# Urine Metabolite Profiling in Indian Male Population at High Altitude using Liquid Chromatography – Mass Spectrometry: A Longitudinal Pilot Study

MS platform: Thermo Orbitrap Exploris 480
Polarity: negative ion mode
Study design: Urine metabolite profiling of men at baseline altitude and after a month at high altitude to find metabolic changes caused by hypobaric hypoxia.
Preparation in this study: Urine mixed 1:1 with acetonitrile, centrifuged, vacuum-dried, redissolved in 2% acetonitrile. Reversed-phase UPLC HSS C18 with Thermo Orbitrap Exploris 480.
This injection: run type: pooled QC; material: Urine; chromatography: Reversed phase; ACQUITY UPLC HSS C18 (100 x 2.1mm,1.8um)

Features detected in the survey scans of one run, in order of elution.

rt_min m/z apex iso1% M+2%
2.20 653.1528 3.4e6 - -
2.20 778.2152 3.2e6 - -
2.20 246.0070 2.5e6 - -
2.22 144.0663 1.5e7 9 -
2.22 206.9962 6.2e6 - -
2.22 181.0320 3.4e6 - -
2.24 175.0243 1.7e7 10 -
2.24 835.2252 1.3e7 45 14
2.24 180.0283 4.1e6 - -
2.24 416.0822 3.3e6 - -
2.24 657.1483 2.5e6 - -
2.25 279.0032 1.4e7 7 5
2.25 219.9914 4.0e6 - -
2.25 511.0937 3.5e6 - -
2.25 164.0348 2.9e6 - -
2.25 373.0988 2.6e6 - -
2.25 690.1741 2.5e6 - -
2.27 119.0348 1.4e7 - -
2.27 144.0663 1.2e7 - -
2.27 344.0389 3.9e6 - -
2.27 671.1336 3.4e6 - -
2.27 319.0597 3.1e6 - -
2.27 182.0332 2.5e6 - -
2.28 187.0243 1.4e7 11 -
2.28 307.9895 1.3e7 - -
2.28 143.0346 1.1e7 - -
2.28 656.1449 7.2e6 - -
2.28 290.0331 3.6e6 - -
2.30 403.0187 3.6e6 - -
2.30 145.0503 3.6e6 - -
2.32 329.0504 1.0e7 - -
2.32 548.0700 6.0e6 21 -
2.32 293.0870 5.8e6 12 -
2.32 622.1871 5.2e6 39 -
2.32 446.0360 4.0e6 16 -
2.32 141.0190 3.9e6 - -
2.32 175.0607 3.4e6 12 -
2.32 526.2025 3.0e6 26 -
2.32 295.0927 2.9e6 - -
2.32 427.0174 2.6e6 - -
2.33 234.9910 1.7e7 - -
2.33 906.3349 4.1e6 51 -
2.33 194.9421 3.9e6 - -
2.33 111.0086 3.7e6 - -
2.33 243.1342 3.3e6 - -
2.33 199.1082 2.6e6 - -
2.35 214.0173 6.3e6 - -
2.35 220.0642 5.4e6 - -
2.35 277.0821 3.7e6 - -
2.35 224.0590 2.6e6 - -
2.35 188.0018 2.5e6 - -
2.37 301.0556 8.6e6 10 -
2.37 692.2288 5.9e6 43 -
2.37 161.0451 5.9e6 - -
2.37 227.9964 2.7e6 - -
2.37 203.0014 2.6e6 - -
2.37 318.0821 2.4e6 - -
2.38 126.0307 1.0e7 - -
2.38 546.0908 8.0e6 23 -
2.38 197.8073 2.9e6 - -
2.40 285.0607 8.3e6 14 -
2.41 119.0348 1.2e7 - -
2.41 203.9966 1.0e7 7 -
2.43 805.1415 1.7e7 34 11
2.43 219.9958 6.7e6 - -
2.43 505.0645 4.9e6 20 -
2.43 252.0540 3.1e6 - -
2.43 552.0585 2.6e6 30 -
2.45 438.9997 1.7e7 15 10
2.45 128.0351 1.1e7 - -
2.45 460.9815 9.2e6 17 12
2.45 232.9754 7.5e6 - -
2.45 153.0190 7.1e6 7 -
2.45 401.1109 5.6e6 20 34
2.45 316.9634 5.2e6 - -
2.45 250.9859 5.0e6 - -
2.45 586.2060 4.6e6 31 -
2.45 731.2761 3.8e6 29 -
2.45 217.9885 3.7e6 - -
2.45 222.9910 3.6e6 - -
2.45 989.1600 3.4e6 33 -
2.45 194.9269 3.0e6 - -
2.45 604.0782 2.7e6 - -
2.46 139.0397 3.6e6 - -
2.46 683.1050 3.6e6 44 -
2.48 164.0712 7.3e6 - -
2.48 219.0018 4.6e6 - -
2.49 463.1015 1.1e7 - -
2.49 187.0607 9.3e6 11 -
2.49 338.9450 3.4e6 - -
2.51 366.1375 8.6e6 - -
2.51 188.0923 8.1e6 9 -
2.51 170.0454 2.7e6 - -
2.53 202.0715 9.1e6 11 -
2.53 301.0920 4.3e6 17 -
2.53 175.0607 4.3e6 - -
2.53 151.0608 4.2e6 - -
2.53 218.0123 2.9e6 - -
2.53 290.0873 2.9e6 19 38
2.53 137.0242 2.5e6 - -
2.53 299.0764 2.5e6 23 -
2.54 128.0351 1.2e7 - -
2.54 503.0712 1.1e7 19 -
2.54 126.0307 1.1e7 - -
2.54 335.0531 4.4e6 15 -
2.54 162.0226 4.2e6 - -
2.54 615.1485 3.9e6 24 -
2.54 337.0687 3.0e6 21 35
2.56 112.0515 9.2e6 - -
2.56 227.9965 3.6e6 9 -
2.56 187.0971 2.7e6 - -
2.56 649.2094 2.6e6 27 -
2.58 381.0343 1.2e7 10 -
2.58 533.0817 5.8e6 16 -
2.58 567.1426 2.7e6 - -
2.59 196.0722 6.1e6 8 -
2.59 145.0503 3.7e6 - -
2.59 247.0751 3.4e6 - -
2.63 328.0666 1.4e7 16 -
2.64 382.0157 7.9e6 21 -
2.64 195.0518 4.0e6 11 -
2.66 309.1118 1.4e7 11 5
2.66 248.9703 1.0e7 9 -
2.66 197.8073 5.9e6 - -
2.66 175.0607 3.9e6 - -
2.66 345.0816 2.5e6 - -
2.67 327.0843 9.0e6 11 -
2.69 275.0545 1.8e7 10 34
2.69 239.0779 1.8e7 12 -
2.71 342.0820 7.2e6 - -
2.71 539.0381 4.7e6 16 -
2.71 145.0503 4.4e6 8 -
2.71 125.0467 4.1e6 - -
2.71 151.0609 3.8e6 - -
2.72 217.9884 1.0e7 - -
2.72 396.0087 3.4e6 - -
2.72 246.9911 3.0e6 - -
2.72 149.9708 2.7e6 - -
2.74 258.9910 7.3e6 - -
2.74 262.9860 6.1e6 8 -
2.74 298.9529 5.1e6 7 10
2.74 336.0716 4.1e6 21 -
2.74 383.0079 2.8e6 13 -
2.75 275.0699 5.6e6 11 -
2.75 320.9348 5.3e6 - -
2.75 203.9966 2.6e6 - -
2.77 119.0348 1.1e7 - -
2.77 198.0402 9.3e6 13 -
2.77 314.0509 4.5e6 15 -
2.79 126.0307 1.0e7 - -
2.79 262.0747 8.4e6 10 6
2.80 340.0663 8.1e6 16 -
2.80 175.0607 5.0e6 - -
2.82 161.0451 3.4e6 - -
2.82 309.0100 3.0e6 - -
2.82 314.0808 2.5e6 18 -
2.82 270.1088 2.5e6 - -
2.82 333.0503 2.5e6 - -
2.84 123.0562 5.2e6 - -
2.85 173.0814 1.1e7 9 -
2.85 283.0676 5.3e6 15 -
2.87 511.1190 2.6e6 28 -
2.88 161.0815 1.5e7 - -
2.88 293.0538 7.7e6 11 35
2.88 206.9963 6.3e6 - -
2.88 355.0343 5.9e6 - -
2.88 303.0826 4.7e6 10 -
2.88 109.0294 3.3e6 - -
2.88 426.1141 2.5e6 18 -
2.90 343.0660 1.5e7 21 -
2.90 158.0819 2.8e6 - -
2.92 119.0350 1.0e7 - -
2.92 151.0608 4.4e6 - -
2.92 124.0402 3.4e6 - -
2.93 128.0351 1.0e7 - -
2.93 385.0448 8.8e6 11 -
2.93 352.1139 4.3e6 - -
2.93 244.0278 2.6e6 - -
2.95 317.0506 1.0e7 16 -
2.95 208.9756 9.3e6 - -
2.95 429.0596 4.7e6 20 -
2.97 203.0014 2.0e7 9 5
2.97 255.0437 2.6e6 - -
2.98 208.9578 7.5e6 - -
2.98 197.8073 6.9e6 - -
2.98 159.0659 6.3e6 12 -
2.98 195.8103 5.3e6 - -
2.98 198.0766 2.6e6 - -
3.00 166.0504 1.2e7 - -
3.00 126.0307 1.1e7 - -
3.00 128.0351 1.0e7 - -
3.00 516.1027 3.8e6 21 -
3.00 245.9978 2.8e6 - -
3.01 286.0560 3.6e6 18 -
3.03 543.1135 7.8e6 22 -
3.03 790.1279 6.3e6 35 -
3.03 230.0122 3.9e6 11 -
3.03 840.2198 3.2e6 27 -
3.03 394.0663 3.2e6 - -
3.03 247.0066 2.8e6 - -
3.03 629.1821 2.6e6 33 41
3.05 166.0504 1.9e7 6 -
3.05 493.0214 1.0e7 20 10
3.05 112.0515 8.6e6 - -
3.05 332.0759 8.4e6 17 36
3.05 325.9637 6.4e6 - -
3.05 515.0031 4.6e6 18 -
3.05 479.9897 2.5e6 - -
3.06 215.1030 1.0e7 - -
3.06 338.0872 5.8e6 22 -
3.06 303.0713 5.6e6 15 -
3.06 374.0764 5.6e6 12 -
3.06 125.0241 4.4e6 - -
3.06 365.9559 3.0e6 - -
3.08 357.0816 3.7e6 17 -
3.08 205.9800 3.3e6 - -
3.09 117.0555 1.7e7 - -
3.09 204.9729 3.3e6 - -
3.11 287.0764 3.4e6 - -
3.13 234.9910 2.7e6 - -
3.14 125.0242 1.5e7 - -
3.14 210.0401 1.1e7 13 -
3.14 205.9802 6.4e6 - -
3.14 410.9685 5.1e6 - -
3.14 284.9372 4.5e6 - -
3.14 456.0263 4.3e6 - -
3.14 565.0421 3.0e6 - -
3.16 126.0307 1.1e7 - -
3.16 220.0642 8.2e6 - -
3.16 432.9503 3.4e6 12 -
3.16 123.0086 3.2e6 - -
3.18 204.9855 5.0e6 - -
3.19 131.0348 8.8e6 - -
3.19 204.9743 6.3e6 - -
3.19 127.0147 3.5e6 - -
3.19 681.0351 2.5e6 40 -
3.21 119.0348 1.0e7 - -
3.21 151.0608 3.7e6 - -
3.21 186.0403 3.1e6 - -
3.21 480.1068 2.5e6 19 -
3.23 220.0642 1.7e7 8 5
3.23 539.1260 1.5e7 24 8
3.23 276.0539 1.4e7 12 7
3.23 149.0466 9.6e6 7 -
3.23 551.1551 7.1e6 22 -
3.23 264.0903 5.8e6 13 -
3.23 615.1485 4.8e6 36 -
3.23 159.0658 3.4e6 - -
3.24 317.0650 1.9e7 10 31
3.24 281.0883 6.7e6 16 -
3.24 367.0264 4.6e6 14 12
3.24 627.1775 3.4e6 34 -
3.26 345.0816 1.4e7 18 -
3.26 249.0067 5.0e6 10 -
3.26 246.0434 3.8e6 - -
3.26 211.0830 3.7e6 - -
3.28 206.9961 1.0e7 - -
3.28 162.0226 5.2e6 7 -
3.28 167.0345 3.3e6 - -
3.29 229.1187 1.0e7 12 -
3.29 152.0350 5.0e6 9 -
3.29 321.0818 3.1e6 - -
3.29 154.0142 2.6e6 - -
3.31 205.0710 6.1e6 - -
3.31 151.0608 3.9e6 - -
3.34 296.0992 4.7e6 13 -
3.34 433.1338 3.8e6 - -
3.36 197.8074 9.6e6 - -
3.36 199.8044 4.9e6 - -
3.36 203.0014 3.6e6 - -
3.36 180.0120 3.0e6 - -
3.36 116.0716 2.7e6 - -
3.36 291.0172 2.7e6 - -
3.37 243.9914 1.2e7 11 6
3.37 208.9919 8.8e6 8 -
3.37 195.8103 7.1e6 - -
3.37 179.0345 3.1e6 - -
3.39 394.1342 1.2e7 17 -
3.39 229.9922 5.9e6 - -
3.41 329.0869 3.8e6 15 -
3.41 523.0747 2.9e6 25 -
3.42 128.0351 1.0e7 - -
3.42 277.9968 2.9e6 - -
3.44 544.0751 4.2e6 23 -
3.44 457.9820 3.5e6 23 15
3.44 453.0266 2.5e6 - -
3.45 307.9532 4.5e6 - -
3.45 457.0004 4.2e6 23 -
3.45 148.0399 3.8e6 - -
3.45 159.0658 3.4e6 - -
3.45 461.9793 3.4e6 18 -
3.45 338.0001 2.6e6 - -
3.47 126.0307 1.1e7 - -
3.47 260.0226 5.3e6 11 -
3.47 151.0608 3.7e6 - -
3.47 478.9823 3.2e6 20 -
3.49 230.9961 8.1e6 7 -
3.49 169.0138 7.6e6 9 -
3.49 303.0713 7.5e6 15 -
3.49 245.1135 3.6e6 - -
3.50 218.9963 1.8e7 8 5
3.50 419.1546 5.2e6 26 -
3.50 354.0819 3.1e6 - -
3.50 181.0978 2.5e6 - -
3.52 153.0190 1.5e7 8 -
3.52 203.0014 1.5e7 - -
3.52 341.0867 1.1e7 17 -
3.52 338.0873 5.1e6 23 -
3.52 248.0591 4.0e6 - -
3.52 417.1390 4.0e6 23 -
3.52 314.1349 4.0e6 - -
3.52 261.0066 3.7e6 - -
3.52 259.1292 3.7e6 - -
3.52 371.0971 3.3e6 - -
3.53 263.0223 1.6e7 11 -
3.53 299.0625 1.4e7 9 -
3.53 529.1660 7.4e6 27 -
3.53 459.0161 5.3e6 - -
3.53 210.0258 3.8e6 - -
3.55 760.1855 7.9e6 42 15
3.55 208.0643 6.0e6 - -
3.55 650.1742 3.8e6 - -
3.55 572.1064 3.0e6 - -
3.55 288.0539 2.5e6 - -
3.57 530.0819 1.2e7 24 -
3.57 231.0117 1.0e7 - -
3.57 212.0017 7.1e6 - -
3.57 143.0347 5.8e6 - -
3.57 648.1585 2.6e6 45 -
3.58 483.0135 1.4e7 21 -
3.58 296.0992 5.8e6 - -
3.58 761.1016 4.2e6 35 -
3.58 229.9994 3.6e6 - -
3.60 758.1382 1.7e7 37 -
3.60 527.1186 1.1e7 23 -
3.60 506.0894 7.3e6 22 -
3.60 248.9703 7.1e6 - -
3.60 149.0241 5.9e6 - -
3.60 478.0582 3.2e6 - -
3.60 989.1573 2.6e6 - -
3.60 709.0778 2.5e6 37 -
3.62 574.0901 8.2e6 29 -
3.62 327.9793 5.4e6 - -
3.62 226.3903 5.0e6 - -
3.62 359.0543 4.6e6 - -
3.62 516.0916 4.2e6 - -
3.62 182.0454 3.2e6 - -
3.62 664.1537 3.0e6 - -
3.62 957.1232 2.7e6 - -
3.63 193.0613 2.0e7 10 -
3.63 678.1626 6.9e6 30 -
3.63 231.0093 4.5e6 - -
3.65 284.0880 1.6e7 - -
3.65 230.0041 1.5e7 - -
3.65 515.1074 7.2e6 - -
3.65 107.0375 5.1e6 - -
3.65 226.3878 4.3e6 - -
3.65 977.1456 3.3e6 - -
3.67 188.9857 1.6e7 - -
3.67 230.0182 1.3e7 - -
3.67 214.0714 8.2e6 - -
3.67 230.0241 2.9e6 - -
3.67 790.1165 2.9e6 31 -
3.68 425.0647 5.0e6 26 -
3.68 505.0214 4.5e6 - -
3.70 750.1834 1.3e7 34 -
3.70 519.1639 4.4e6 - -
3.72 249.0621 1.3e7 - -
3.72 109.0293 4.6e6 - -
3.72 668.1574 4.6e6 35 -
3.72 711.1012 4.0e6 - -
3.72 233.9786 2.8e6 - -
3.73 126.0307 1.0e7 - -
3.73 461.1586 8.1e6 - -
3.73 189.9891 7.7e6 - -
3.73 197.8074 6.4e6 - -
3.73 232.0818 5.5e6 - -
3.73 275.9976 3.2e6 - -
3.75 230.0063 1.1e7 - -
3.75 555.1498 4.4e6 - -
3.75 923.1977 4.3e6 40 -
3.75 786.1695 3.7e6 - -
3.77 741.1371 1.8e7 43 -
3.77 741.2637 7.4e6 34 -
3.77 559.2029 7.3e6 35 -
3.77 498.2078 5.3e6 - -
3.77 972.2828 2.9e6 - -
3.78 411.1080 1.9e7 17 -
3.78 642.1276 1.7e7 23 -
3.78 873.1470 1.5e7 38 -
3.78 280.0124 7.4e6 - -
3.78 145.0616 2.5e6 - -
3.80 499.1015 2.6e6 - -
3.82 355.0884 4.8e6 - -
3.82 151.0609 4.5e6 - -
3.82 313.0921 3.3e6 - -
3.84 421.1703 2.0e7 20 -
3.84 195.0486 1.7e7 23 -
3.84 652.1900 1.2e7 29 -
3.84 477.1235 6.4e6 33 -
